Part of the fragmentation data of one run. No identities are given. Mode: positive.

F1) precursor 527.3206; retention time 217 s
110.071: 16
129.108: 13
155.120: 14
156.011: 25
183.117: 19
187.110: 36
200.140: 100
201.142: 21
228.135: 66
285.021: 23

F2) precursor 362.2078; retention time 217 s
104.052: 24
116.074: 29
120.082: 100
158.100: 40
161.060: 33
171.150: 54
199.143: 31
203.122: 26
215.144: 32
231.169: 24

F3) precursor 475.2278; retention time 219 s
119.081: 27
120.082: 26
129.105: 38
133.085: 20
136.077: 100
156.009: 22
156.075: 71
193.099: 39
235.120: 20
253.127: 30

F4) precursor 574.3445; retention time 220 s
156.012: 100
158.009: 18
185.165: 16
215.141: 65
243.136: 62
285.021: 31
287.019: 47
288.025: 19
342.206: 24
385.221: 13

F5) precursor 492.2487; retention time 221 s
136.076: 48
159.115: 76
173.126: 18
187.110: 21
188.073: 52
205.099: 32
215.140: 100
216.142: 22
279.141: 20
306.147: 47

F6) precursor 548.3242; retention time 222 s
147.112: 31
183.149: 46
187.143: 32
199.182: 100
203.102: 49
227.176: 35
231.096: 59
244.168: 58
325.187: 47
358.209: 36

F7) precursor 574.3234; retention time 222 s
129.103: 30
156.012: 100
185.164: 18
215.140: 53
243.134: 37
279.129: 37
285.020: 39
287.018: 32
342.201: 20
343.207: 19

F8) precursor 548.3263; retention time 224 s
129.105: 38
173.095: 42
187.144: 53
199.182: 100
211.144: 38
229.119: 37
231.102: 35
244.167: 96
297.191: 46
325.190: 56

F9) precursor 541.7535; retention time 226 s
110.073: 32
157.135: 25
181.105: 35
192.079: 24
203.138: 24
209.103: 100
212.105: 40
229.156: 58
238.120: 38
538.225: 51

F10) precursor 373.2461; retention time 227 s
110.072: 10
120.081: 9
132.104: 34
143.118: 25
157.134: 100
158.136: 8
171.115: 14
185.130: 38
189.124: 27
312.196: 15

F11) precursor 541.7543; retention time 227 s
120.079: 45
129.102: 43
143.117: 42
186.091: 32
187.109: 30
209.102: 100
215.143: 35
229.157: 66
308.175: 33
339.163: 30

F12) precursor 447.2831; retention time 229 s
132.105: 16
136.075: 10
142.125: 15
187.145: 100
188.149: 14
199.184: 15
215.139: 42
233.150: 35
243.133: 10
328.221: 11

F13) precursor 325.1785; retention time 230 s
126.094: 25
127.095: 11
136.078: 100
137.062: 19
164.072: 99
165.055: 26
182.083: 33
183.087: 11
185.102: 9
300.129: 10

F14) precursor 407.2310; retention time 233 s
120.083: 100
121.085: 25
129.068: 26
141.064: 30
152.107: 25
166.088: 60
196.145: 58
197.130: 85
214.156: 35
224.144: 41

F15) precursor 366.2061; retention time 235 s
103.058: 9
120.083: 83
144.080: 21
162.093: 23
173.128: 10
194.082: 8
197.168: 9
207.114: 100
208.116: 11
216.101: 10

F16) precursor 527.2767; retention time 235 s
120.083: 36
136.077: 15
169.099: 14
187.109: 100
188.112: 12
192.078: 17
209.104: 80
215.141: 14
322.188: 44
323.189: 12

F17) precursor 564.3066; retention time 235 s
120.083: 100
121.087: 36
171.119: 26
191.118: 27
215.142: 27
233.166: 52
234.170: 31
249.161: 30
277.164: 28
376.188: 42

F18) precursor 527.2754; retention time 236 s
120.083: 28
169.098: 21
181.111: 14
187.109: 100
192.081: 27
209.105: 65
210.111: 22
215.140: 14
298.145: 16
322.190: 30

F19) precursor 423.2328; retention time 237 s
120.081: 46
129.104: 35
132.082: 38
132.102: 23
136.076: 31
156.080: 29
159.093: 34
170.062: 100
270.165: 25
298.157: 29

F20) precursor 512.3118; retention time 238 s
118.089: 53
129.105: 97
136.078: 51
185.166: 52
187.109: 75
199.110: 77
227.103: 100
340.193: 44
355.198: 44
453.207: 42

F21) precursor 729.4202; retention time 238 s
187.111: 62
216.099: 100
217.101: 26
311.172: 30
329.183: 50
412.225: 79
413.230: 29
430.232: 56
525.308: 48
543.319: 78

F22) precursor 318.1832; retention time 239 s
120.083: 9
130.066: 39
132.082: 59
141.102: 10
142.065: 16
144.081: 48
159.093: 100
160.093: 25
170.063: 29
301.152: 12

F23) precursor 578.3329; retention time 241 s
110.072: 50
120.083: 11
251.146: 10
320.173: 34
348.168: 100
349.171: 20
368.229: 10
433.257: 13
461.250: 23
578.336: 27

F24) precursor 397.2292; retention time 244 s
120.083: 44
129.104: 75
173.130: 100
209.094: 21
226.119: 29
231.148: 18
233.167: 16
244.129: 24
373.188: 15
391.200: 21

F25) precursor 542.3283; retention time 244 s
120.085: 37
129.104: 83
136.077: 79
185.166: 100
186.126: 51
199.110: 97
215.141: 41
227.104: 65
233.097: 40
283.140: 53

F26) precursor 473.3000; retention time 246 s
120.082: 36
132.103: 21
136.080: 21
143.118: 27
185.166: 22
215.141: 100
216.142: 19
231.171: 36
242.151: 19
243.135: 39

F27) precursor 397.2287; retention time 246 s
120.082: 45
129.104: 90
136.080: 38
143.121: 35
173.132: 100
201.128: 36
212.104: 39
226.120: 45
244.133: 49
373.186: 42

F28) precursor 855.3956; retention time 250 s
120.083: 24
155.082: 14
226.121: 26
325.189: 9
343.200: 100
344.204: 23
350.135: 27
351.138: 12
506.267: 10
667.271: 9

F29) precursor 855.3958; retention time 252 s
120.082: 31
136.073: 21
155.079: 17
189.125: 27
212.096: 20
217.124: 19
343.201: 100
344.204: 36
350.135: 23
702.188: 19

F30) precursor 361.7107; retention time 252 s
120.083: 85
129.105: 100
173.130: 86
174.130: 14
184.111: 15
198.129: 13
209.095: 19
226.120: 47
244.128: 25
258.156: 16

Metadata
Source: Homo sapiens
Instrument: maXis
Study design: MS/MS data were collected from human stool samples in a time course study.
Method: maXis instrument, MS/MS
Material: stool
Dataset: Human Stool Study from Human Stool
